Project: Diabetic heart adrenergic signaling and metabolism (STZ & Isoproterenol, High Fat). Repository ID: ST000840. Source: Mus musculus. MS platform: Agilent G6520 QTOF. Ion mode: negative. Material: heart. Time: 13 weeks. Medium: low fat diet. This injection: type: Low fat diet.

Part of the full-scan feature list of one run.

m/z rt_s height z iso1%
767.500 1931 9.0e2 - -
247.035 1932 9.5e2 - -
407.138 1932 9.5e2 - -
391.269 1932 9.2e2 - -
327.217 1934 1.6e3 - -
873.557 1934 9.6e2 - -
830.461 1937 1.3e3 - -
816.523 1938 8.0e2 - -
728.505 1939 1.3e3 1 53
303.218 1941 1.2e3 - -
247.034 1942 9.1e2 - -
831.466 1942 8.0e2 - -
716.486 1943 1.5e3 - -
465.111 1943 1.3e3 - -
253.203 1945 1.3e3 - -
407.139 1945 9.6e2 - -
816.520 1945 9.4e2 - -
849.539 1947 8.9e2 - -
1121.980 1948 9.6e2 - -
130.984 1948 9.5e2 - -
282.239 1949 9.6e2 - -
701.481 1951 1.2e3 1 41
419.238 1951 8.1e2 - -
798.509 1953 8.5e2 - -
331.249 1954 9.6e2 - -
742.501 1955 1.7e3 - -
112.044 1955 8.3e2 - -
744.525 1956 1.7e3 - -
854.531 1957 9.1e2 1 55
958.203 1957 8.8e2 - -
753.446 1957 8.3e2 - -
781.467 1958 9.8e2 - -
798.489 1961 9.9e2 - -
841.544 1962 1.2e3 - -
208.060 1962 1.1e3 - -
465.109 1962 9.6e2 - -
755.460 1963 1.5e3 - -
327.215 1963 1.1e3 - -
285.085 1964 1.5e3 - -
247.032 1964 1.1e3 - -
